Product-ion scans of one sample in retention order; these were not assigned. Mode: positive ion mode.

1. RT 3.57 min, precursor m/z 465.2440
89.0601 849
103.0747 899
113.0705 440
117.0937 519
133.0854 509
147.1012 999
161.1204 450
177.1140 689
193.0712 360
207.1405 340
209.1603 490
221.1458 370
265.1473 360
320.1727 330
339.1648 350
401.0869 440
446.2747 330
463.2284 430

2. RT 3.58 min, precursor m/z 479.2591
103.0765 169
104.0782 158
117.0894 109
150.0908 113
163.1143 120
211.1205 106
221.0822 109
238.1134 200
261.0941 137
279.1124 113
297.9792 137
299.0907 106
446.8556 116
468.2728 148
476.7313 123
476.8118 120
477.2395 113
479.2656 999

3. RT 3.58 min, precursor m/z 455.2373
89.0611 102
101.0584 111
127.0749 108
133.0871 108
147.1218 120
177.1144 140
266.1479 102
277.0932 91
290.0708 131
349.1842 91
382.1677 111
406.7330 94
407.2593 94
441.2448 97
453.2184 174
453.2324 134
453.2813 250
455.2416 999

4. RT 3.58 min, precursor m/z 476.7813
89.0582 999
103.0770 684
104.0410 851
139.0494 611
162.0631 666
215.1384 684
220.0618 722
232.1284 832
263.1059 629
267.1557 666
281.0988 629
301.1814 869
319.1793 648
327.2058 703
389.2414 666
435.2374 629
448.1742 684
475.1421 981

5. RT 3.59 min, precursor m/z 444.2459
103.0750 646
105.0795 435
128.0713 353
133.0876 670
147.1034 411
173.1190 376
221.1388 388
234.0744 411
234.1517 388
239.1625 388
283.1759 540
287.0903 400
347.7195 435
356.1289 376
398.1954 529
407.2352 376
427.2517 400
442.2998 999

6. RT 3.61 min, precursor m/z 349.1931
113.0583 128
115.0660 171
175.1449 134
180.9911 155
187.0721 128
187.1076 171
195.0685 128
199.1027 262
209.1284 150
224.1066 214
236.0617 203
251.0968 182
269.9525 155
298.1164 219
307.1200 176
328.1788 155
333.0672 144
349.1964 999

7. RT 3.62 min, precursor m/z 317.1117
107.0467 670
108.0517 166
115.0404 153
133.0491 145
150.0664 241
177.0081 153
184.9972 202
189.1263 197
194.0412 162
201.0058 166
219.0154 158
249.0305 311
267.0381 206
275.0603 149
283.1695 223
291.0373 188
301.1538 153
317.1152 999

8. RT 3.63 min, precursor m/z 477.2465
89.0799 214
123.0860 214
133.0854 195
189.0195 201
259.1409 246
267.1626 214
280.1314 272
283.1769 240
303.1651 227
349.1731 201
403.1024 208
405.6614 246
415.2457 292
416.3034 227
459.3052 201
475.1414 285
475.2268 370
477.2516 999

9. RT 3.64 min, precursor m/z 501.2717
89.0599 187
90.0619 198
133.0845 235
147.0975 283
155.0943 187
177.1100 246
199.1002 198
223.9877 224
243.1539 224
283.0120 251
283.1786 246
293.0735 214
441.1533 518
445.0263 187
498.4980 187
499.2642 999
499.7686 347
501.2780 310

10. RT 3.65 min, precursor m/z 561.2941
113.0966 89
157.0849 102
160.0062 75
163.0357 75
205.0879 89
215.1503 75
249.1495 75
262.1367 94
293.1488 83
378.9733 97
394.1567 78
403.0828 89
403.2511 110
431.2213 92
486.1659 75
553.6713 78
558.2966 83
561.3023 999

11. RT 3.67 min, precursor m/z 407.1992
97.0645 161
109.0604 145
127.8774 161
153.0942 193
180.1321 150
209.1111 140
213.8810 156
220.1265 156
241.1806 193
251.1233 236
267.1524 134
291.1568 156
293.1386 252
388.2043 150
391.1823 140
405.1375 156
405.2384 285
407.2018 999

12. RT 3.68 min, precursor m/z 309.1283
107.0483 198
107.0833 214
108.0520 262
151.0705 222
165.1092 222
169.0838 230
175.0553 206
209.1658 254
225.1632 206
235.1600 230
240.0963 198
245.1088 214
249.1158 230
250.0754 230
250.1258 262
262.2051 285
300.1140 214
309.1293 999

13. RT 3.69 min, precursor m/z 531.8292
89.0911 280
103.0762 999
131.0542 403
133.0886 771
147.1035 894
167.0777 324
173.0946 280
175.0948 324
177.1114 456
183.1461 342
188.1004 438
253.1680 333
261.1131 324
280.6913 394
303.0988 289
485.3044 324
508.1431 324
512.5159 350

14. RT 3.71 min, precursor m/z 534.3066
89.0572 573
91.0586 524
103.0883 639
133.0836 999
139.0727 491
147.0998 950
225.0884 573
238.1008 639
239.0851 508
303.1577 540
317.0725 540
324.2079 606
328.0669 508
449.2509 491
470.2134 540
497.2130 704
515.2968 491
516.2783 557

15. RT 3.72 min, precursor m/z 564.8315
89.0517 231
103.0747 999
104.0755 217
133.0857 421
143.0750 217
147.0987 347
171.0291 238
177.1113 401
233.0700 238
272.1528 231
283.1754 265
327.2023 245
337.1054 251
402.1114 258
424.8266 272
478.7511 272
483.5431 408
556.3168 353

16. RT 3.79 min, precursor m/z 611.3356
89.0612 141
103.0746 158
133.0853 211
177.1106 180
183.1007 141
199.1200 154
239.1349 141
307.2951 194
327.2033 180
351.2113 150
479.2396 145
536.2751 154
551.2881 145
603.5508 150
608.3364 198
608.8726 436
609.3456 251
611.3447 999

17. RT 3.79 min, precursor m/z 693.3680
145.0495 789
151.0733 736
165.0532 789
181.0799 999
190.0615 736
234.0745 762
283.1026 815
283.1395 736
305.1623 789
308.1161 762
325.0806 842
326.1731 868
435.2460 842
574.2760 894
597.0759 842
618.3521 868
676.4054 762
691.3204 789

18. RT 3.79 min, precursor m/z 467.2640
139.0531 603
159.1131 492
177.0533 571
206.0815 508
225.0083 460
227.1732 460
242.1129 476
285.0729 492
295.1296 619
307.1311 539
326.2126 476
331.2043 492
361.2094 619
391.1614 650
412.2138 476
414.1407 476
465.2070 714
465.2474 999

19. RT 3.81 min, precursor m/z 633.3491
103.0777 296
110.0675 207
161.1166 296
166.0912 219
177.1117 349
178.1150 230
191.1229 284
217.1091 213
332.1203 207
337.0977 189
486.2013 195
579.8402 195
617.5211 189
622.8872 201
630.8756 278
631.3530 301
631.3865 189
633.3547 999

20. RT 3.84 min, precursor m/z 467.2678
111.0768 343
151.0904 291
183.1006 385
193.1247 312
225.0620 302
237.1261 302
239.0979 312
239.1472 396
265.1353 323
309.2006 323
315.1964 333
414.2256 343
431.2252 406
441.2032 385
447.2788 333
450.8936 364
458.7464 343
465.2434 999

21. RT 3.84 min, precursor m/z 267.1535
109.0793 174
114.1005 268
131.0909 268
141.0906 195
177.1062 181
188.0816 152
209.1143 152
222.8863 261
232.1497 210
234.0714 159
237.1097 210
245.0188 145
245.0406 152
245.9423 166
249.1459 239
267.1548 999

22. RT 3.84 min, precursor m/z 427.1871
146.1069 182
171.1099 239
177.1274 245
181.0610 182
189.1010 189
207.1434 207
209.0800 170
225.1116 364
239.0733 207
249.0597 176
296.0916 182
298.0722 170
299.0804 226
370.1097 283
407.2595 176
411.2479 201
425.2084 415
427.1927 999

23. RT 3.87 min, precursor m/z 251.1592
144.0820 79
177.8676 45
179.0009 58
183.0925 56
185.8297 13
204.9309 58
209.1143 47
221.0852 79
234.1536 36
235.1389 62
240.0935 64
243.0712 66
249.1413 41
251.1616 999

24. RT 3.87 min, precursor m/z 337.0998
109.1001 373
131.1228 432
139.0448 343
168.0704 402
187.0724 388
189.1181 373
190.0998 462
223.0766 507
223.1390 343
233.1247 388
291.1130 402
295.2287 477
314.0448 417
320.2013 388
326.1405 402
327.0726 388
335.1854 999
335.2520 417

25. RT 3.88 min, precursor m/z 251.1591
109.0668 67
112.0823 55
143.0870 53
143.1060 65
151.1173 48
155.0869 53
158.0222 40
167.0394 57
195.0048 60
205.0906 35
216.9034 48
231.0829 35
233.1461 37
234.9546 37
235.1481 43
243.1365 45
249.1571 38
251.1620 999

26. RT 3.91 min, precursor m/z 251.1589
143.0703 53
146.0561 65
151.1124 50
152.1128 72
175.1240 63
191.1088 44
201.0353 53
201.1313 59
204.1476 61
206.1443 63
209.1171 53
209.9560 76
211.0511 61
220.1091 63
234.9579 84
235.0351 69
245.0966 57
251.1619 999

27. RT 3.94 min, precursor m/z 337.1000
93.0688 185
135.0789 150
155.1041 198
165.0888 185
222.0722 342
227.1310 157
229.0016 150
235.0869 164
258.0299 171
277.1560 171
281.1254 267
283.1760 150
315.1325 178
318.1482 253
321.0619 192
330.1048 150
335.1854 219
337.1033 999

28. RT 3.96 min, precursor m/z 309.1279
99.0464 245
111.0787 174
133.0980 239
171.0629 168
198.0420 213
207.0773 193
218.0985 187
221.1057 219
248.0955 168
265.1512 148
267.1590 219
272.8693 161
273.1819 213
291.1977 271
303.1059 200
307.1668 367
307.1807 251
309.1274 999

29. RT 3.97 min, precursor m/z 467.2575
165.0888 250
165.1553 265
211.1290 242
225.1155 328
251.1262 523
251.1664 265
276.9869 312
281.1787 258
293.2279 265
351.1740 273
354.0721 273
362.1974 242
394.1164 273
421.1646 258
438.0752 250
447.0489 265
465.2485 507
465.2826 999

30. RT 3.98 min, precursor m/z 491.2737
133.0866 794
186.0903 947
225.1186 794
226.1806 743
245.1371 717
249.0784 871
250.0946 845
253.0701 743
261.1005 768
275.1308 743
305.1759 922
309.1653 743
321.1283 922
355.1411 947
431.2001 794
477.1444 999
488.2290 897
489.2472 820

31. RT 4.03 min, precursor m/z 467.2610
121.0618 455
137.0560 470
161.0709 485
211.1351 426
215.0188 500
233.1340 485
248.0645 529
251.1273 940
260.9141 529
261.1114 705
309.1306 485
317.6940 455
318.2303 440
372.1498 455
438.2801 440
447.2454 485
453.2861 426
465.2461 999

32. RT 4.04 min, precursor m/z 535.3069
167.1089 820
180.0816 870
192.1179 870
246.0549 896
249.0849 870
250.0759 794
275.1542 870
308.0776 870
315.1258 870
317.1583 820
433.2485 820
449.2165 870
481.3257 794
506.3859 896
521.2688 845
532.9115 794
533.3083 973
533.3380 999

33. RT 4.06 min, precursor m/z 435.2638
121.0420 302
137.0675 177
155.0698 590
156.0758 218
173.0804 474
213.0491 158
217.1057 441
236.0834 167
245.1372 353
245.1870 172
253.0796 177
390.1888 251
392.1306 190
401.2069 200
433.2083 999
433.2553 177
433.3019 232
435.2701 497

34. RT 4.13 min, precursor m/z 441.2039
100.1117 192
112.0696 198
141.0645 198
179.0675 186
198.1039 192
205.9185 158
234.0774 226
301.0908 350
331.0681 169
349.1433 169
363.0207 181
371.1399 169
399.2294 203
412.2378 169
424.1045 231
439.1954 209
439.2292 169
441.2090 999

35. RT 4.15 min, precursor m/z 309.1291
85.0368 194
139.1081 169
149.0556 206
169.0942 206
175.1344 162
209.1560 162
211.0914 181
221.1472 200
224.1306 181
235.1387 162
237.0972 244
243.0306 194
264.1437 206
278.1282 300
281.1587 206
293.2130 162
307.1843 156
309.1289 999

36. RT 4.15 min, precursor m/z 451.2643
97.0626 218
109.1000 194
143.1106 224
173.0141 212
189.0303 188
208.0671 200
235.1112 188
240.2414 194
251.1285 182
279.9146 224
335.1751 212
378.6664 327
394.2272 218
412.4761 218
429.6505 218
434.2341 206
449.2552 515
451.2664 999

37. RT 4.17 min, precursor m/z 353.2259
139.1128 145
153.0943 125
167.0830 159
176.0845 193
217.0822 125
250.9897 154
273.0569 125
279.1422 106
279.8546 106
291.2130 135
324.2835 111
325.1269 116
331.1259 135
333.8966 130
338.2740 145
351.1784 121
351.2265 135
353.2279 999

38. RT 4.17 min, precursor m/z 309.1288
137.0884 145
139.0517 158
160.1117 171
167.1087 237
177.1405 164
188.1251 171
195.0464 191
197.0959 184
209.0767 164
217.0763 217
228.1796 204
235.1998 151
251.1696 243
255.1780 145
275.8844 270
307.1516 171
307.1865 158
309.1290 999

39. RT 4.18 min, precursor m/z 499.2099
99.0801 126
138.0297 129
169.1227 115
185.0810 119
204.0764 155
261.1099 241
279.0291 122
392.0436 119
410.1215 129
427.9639 187
434.1742 126
447.5376 129
477.1486 133
478.9556 129
486.2177 144
496.2811 151
497.2368 133
499.2123 999

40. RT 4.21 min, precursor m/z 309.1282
81.0733 114
99.0435 183
125.0957 208
145.0996 119
195.1353 153
207.1001 173
207.1431 168
215.1235 114
231.1794 158
233.1275 168
239.0852 134
266.9474 153
275.2028 148
277.1327 139
282.9345 134
293.1652 163
302.1553 148
309.1322 999

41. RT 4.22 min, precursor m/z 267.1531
97.0920 138
99.9861 132
107.0854 150
109.0396 185
125.1135 150
143.1106 108
167.0288 108
174.0949 239
194.9100 102
206.9884 180
225.9528 155
233.1062 197
248.1173 180
249.1503 150
251.0969 132
252.2338 155
263.1185 180
267.1570 999

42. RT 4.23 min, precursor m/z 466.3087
125.1070 270
141.0881 306
185.0838 262
186.1365 248
227.1877 248
241.1499 299
267.1569 241
284.1991 241
333.0457 241
348.1949 445
400.1170 255
412.0557 314
412.2888 255
430.2939 999
438.1295 270
448.3048 445
464.2723 284
466.3074 262

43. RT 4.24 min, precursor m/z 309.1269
99.0445 203
121.0946 149
149.0653 182
149.0945 189
199.0045 189
207.1060 128
219.1351 135
245.0711 162
275.0812 169
275.1572 169
275.2035 175
277.1395 216
291.1605 149
291.2022 175
291.3474 182
295.1635 128
307.1543 419
309.1312 999

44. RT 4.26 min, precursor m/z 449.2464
93.0727 347
139.1247 256
189.1098 487
193.9440 281
227.1259 652
228.1301 256
231.1102 289
233.0771 438
233.1136 347
235.1329 371
245.1364 363
255.2260 272
306.1615 264
307.1414 256
344.1306 256
397.2385 281
433.2404 314
449.2475 999

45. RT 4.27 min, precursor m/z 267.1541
207.1348 820
221.1119 512
225.1098 563
248.0863 922
249.1037 589
249.1477 999
250.1609 615
253.0734 512
255.1242 922
263.0641 359

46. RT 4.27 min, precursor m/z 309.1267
95.0854 266
126.9492 160
145.0830 153
151.0121 246
165.1271 226
199.0974 180
234.0714 226
241.0295 233
263.0931 193
265.2326 173
271.0599 200
277.0701 160
281.1545 240
287.1782 166
291.1238 180
293.2175 180
307.2008 186
309.1310 999

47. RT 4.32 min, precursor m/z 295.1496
91.0395 162
123.0792 184
145.1019 123
176.0764 106
204.1444 167
206.9711 95
213.1650 128
221.1470 95
235.1232 73
235.9331 106
235.9882 78
248.1235 134
277.1391 100
278.1446 156
293.1747 190
295.1508 999

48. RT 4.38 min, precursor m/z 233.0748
174.9660 225
177.0559 293
187.0834 165
195.0354 263
195.9069 188
196.0965 203
215.1210 233
217.1147 180
217.1499 135
227.9633 195
233.0780 999

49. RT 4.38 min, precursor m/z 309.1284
99.0426 339
133.1028 250
135.0768 205
167.0214 294
179.1022 303
210.8776 250
221.1623 223
236.0927 285
255.1273 277
261.1876 241
290.1354 214
290.1964 241
291.0486 214
293.2064 259
294.2065 312
301.1505 366
307.1903 232
309.1323 999

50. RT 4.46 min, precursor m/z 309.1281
111.0809 744
123.0109 616
133.1004 637
139.1118 744
159.1205 680
175.0977 637
183.1006 616
211.0713 701
248.1657 637
252.1649 680
274.1539 680
277.1462 659
280.2214 595
283.1426 723
290.1793 637
291.1928 680
293.0994 701
293.1711 999

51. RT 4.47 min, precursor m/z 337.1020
97.1019 185
113.0584 228
151.1099 200
172.1038 178
182.0860 207
187.1050 185
202.0870 200
221.1562 178
235.1358 264
237.1065 193
240.0935 171
265.8523 307
277.1760 178
313.9459 207
318.1234 228
335.2032 200
335.2120 221
337.1032 999

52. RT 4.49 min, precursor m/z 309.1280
100.0221 182
109.0981 214
129.0718 207
166.9314 151
166.9571 170
175.0925 157
193.1600 151
198.0872 151
215.0159 189
243.0558 138
249.1384 145
267.1497 138
279.0793 239
279.1292 232
290.8992 151
293.1487 138
293.2135 314
309.1267 999

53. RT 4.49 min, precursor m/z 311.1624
165.0404 190
166.9582 241
167.1141 241
174.0979 211
181.0531 182
189.1292 182
193.1655 226
220.1329 270
223.0202 233
250.2146 197
253.0197 197
292.1943 211
293.2018 197
295.2186 226
300.8776 314
309.1289 314
309.1622 211
311.1666 999

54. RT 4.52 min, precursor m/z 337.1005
107.0650 559
159.1156 406
160.9698 525
163.1145 508
204.0112 390
205.0450 406
231.0164 406
232.0376 576
240.2325 999
256.1176 609
263.0125 491
265.1581 525
266.0831 694
278.0290 440
285.1402 457
291.0622 678
319.1475 525
319.2542 423

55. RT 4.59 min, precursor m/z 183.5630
100.9901 346
124.9900 826
145.0155 573
156.9946 293
159.9692 373
161.0113 999
162.0031 306
163.0292 413
163.0530 346
165.0911 466
172.0419 320
172.0637 533
174.0473 386
179.0185 413
180.0250 586
181.0258 333
181.0589 679
182.0427 346

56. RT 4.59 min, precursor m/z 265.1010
145.0179 172
158.9243 151
159.1227 111
203.1497 136
206.0152 96
206.0809 106
206.1495 106
224.1600 106
247.1738 111
251.0430 96
254.0400 111
257.0675 136
262.0566 101
265.1034 999

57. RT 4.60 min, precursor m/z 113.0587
113.0605 999

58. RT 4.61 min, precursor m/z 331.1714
113.0607 999
114.0627 406
149.0532 406
159.0652 195
159.9959 220
167.0547 305
181.0851 229
200.9251 279
205.0905 271
217.0969 245
239.0577 229
240.2315 618
256.2321 212
279.2055 262
279.2288 203
284.2427 212
289.1015 203
321.1319 262

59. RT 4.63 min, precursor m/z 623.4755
111.0811 141
170.1217 137
204.9711 146
240.2323 999
240.2625 217
241.2336 164
242.2371 199
243.1616 150
271.1882 141
280.1152 133
321.2039 133
337.1087 217
384.2135 141
384.2614 354
488.1353 146
579.2841 146
614.2542 168
623.4821 628

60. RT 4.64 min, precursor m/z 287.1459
109.0628 85
113.0594 999
115.0792 115
128.1098 85
136.0856 104
170.0749 85
183.1629 108
189.1649 93
230.0671 137
240.2319 297
240.2883 119
241.2355 279
242.2247 156
260.0787 104
266.1264 141
271.1489 134
285.2211 97
285.2918 579

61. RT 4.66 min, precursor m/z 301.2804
84.9580 85
113.0394 120
113.0605 104
113.0817 78
157.9245 85
195.0326 94
217.0383 101
230.1001 114
231.0526 153
239.9886 68
240.2316 999
240.2756 75
241.2359 325
246.8895 85
254.2406 78
269.1159 68
273.0867 72
287.1579 75

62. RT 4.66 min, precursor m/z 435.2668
183.0845 175
220.1623 186
225.1098 175
233.1126 175
244.8598 198
259.1494 186
271.2141 186
291.2082 186
307.1868 203
320.8787 209
321.1820 226
357.0541 254
359.1910 282
360.8990 265
388.1500 209
395.0623 175
433.2899 282
435.2689 999

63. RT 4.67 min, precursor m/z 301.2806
101.1124 108
113.0630 98
137.0618 96
158.0622 78
169.0969 83
183.1706 159
199.0299 65
213.1247 75
240.2317 999
241.2349 108
242.8849 65
243.1146 86
267.1657 63
282.1553 78
283.1593 65
292.1809 83
294.9550 93
301.2851 335

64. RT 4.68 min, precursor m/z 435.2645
93.0631 181
97.0647 140
173.0902 155
201.0777 145
203.1217 181
215.0683 129
240.2341 357
241.2357 259
283.0990 171
292.1638 191
293.2166 135
313.1701 140
345.0879 140
352.3620 228
372.1688 181
417.2058 135
433.2649 362
435.2707 999

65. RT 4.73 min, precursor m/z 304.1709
96.0900 201
113.0606 999
147.0614 176
159.9657 243
163.1067 176
171.0995 160
193.1515 176
217.0852 277
235.0900 243
240.1274 185
248.0392 277
260.1007 176
265.1449 243
275.1143 243
287.1511 311
291.6807 294
292.1843 176
304.1749 235

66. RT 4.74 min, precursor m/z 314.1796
105.0347 601
148.8638 301
149.0586 999
153.0231 239
170.0696 247
201.1570 265
209.0857 247
223.2017 336
235.0659 247
245.0719 239
255.1021 301
277.3355 274
280.2640 345
280.3017 247
286.2208 247
291.1711 292
295.2324 274
310.0839 327

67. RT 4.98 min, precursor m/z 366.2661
99.0802 456
110.0742 999
153.0944 561
156.0791 894
176.0952 578
213.1422 544
231.1131 508
237.1679 508
276.1393 578
292.2013 614
321.1427 561
329.8970 701
335.1972 508
338.6552 473
348.2543 561
349.1954 578
364.1902 508
364.6855 772

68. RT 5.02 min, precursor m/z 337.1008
125.0959 136
137.0548 136
155.1092 89
183.1141 136
189.1126 115
191.0841 110
243.1054 199
245.0374 167
275.1871 94
289.1727 141
293.0837 141
303.2310 131
319.2242 152
319.2683 256
335.0515 94
335.1674 131
335.2264 251
337.1033 999

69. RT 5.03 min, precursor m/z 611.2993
86.0961 73
129.0920 91
165.0992 80
211.0953 192
213.1102 73
227.1041 80
251.0467 80
283.8737 75
327.0907 95
415.2395 119
423.2023 175
424.2071 192
437.2134 130
469.7307 108
543.9855 93
582.3789 80
609.3757 102
611.3026 999

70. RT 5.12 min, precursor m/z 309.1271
83.0796 46
87.0448 48
159.0752 49
189.1098 58
195.1326 55
204.0793 58
216.1999 39
217.1438 59
228.0984 76
235.0890 48
241.1808 45
245.0724 49
263.0154 41
263.0819 100
267.0843 39
307.1531 56
307.2669 42
309.1309 999

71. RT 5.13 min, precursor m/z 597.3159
119.1064 74
163.0914 93
178.1013 76
245.1340 74
247.1398 76
261.1455 69
307.2145 66
359.0473 66
379.2170 113
397.2342 86
409.2242 182
409.2711 71
438.2151 91
472.9428 101
508.3726 74
595.2276 81
595.3497 280
597.3238 999

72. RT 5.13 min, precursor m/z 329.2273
106.9639 59
110.1008 67
149.0556 56
155.0471 83
171.0968 54
189.1071 54
236.0925 103
239.0669 50
245.0747 54
263.0897 63
274.8864 70
279.0757 54
290.1216 52
293.1381 50
298.6878 90
307.1510 81
327.2130 106
329.2299 999

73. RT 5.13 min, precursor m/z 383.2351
99.0465 599
107.0834 533
227.0620 621
235.0045 422
245.0622 755
246.2390 710
248.9432 799
249.1035 866
255.1144 666
259.1028 577
279.1888 488
309.2108 777
317.0800 621
331.2310 621
365.2512 555
381.2344 999
381.2563 577
381.4463 466

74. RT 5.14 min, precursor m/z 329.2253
107.0835 107
109.0647 96
111.0683 96
119.0803 71
148.0678 82
149.0605 82
171.1411 68
174.0925 89
203.1246 68
213.0317 89
236.0961 107
245.0748 93
266.0670 82
281.0855 93
281.2224 89
292.8894 107
321.1141 86
329.2282 999

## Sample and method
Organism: Homo sapiens
MS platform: maXis
Preparation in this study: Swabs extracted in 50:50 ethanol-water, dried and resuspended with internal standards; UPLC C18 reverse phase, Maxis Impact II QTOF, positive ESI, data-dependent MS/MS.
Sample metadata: method: reverse phase C18, positive ESI, Maxis Impact II; time: Week 4; clinical group: healthy; material: skin swab, armpit
Dataset: Lululemon clothes study
Accession: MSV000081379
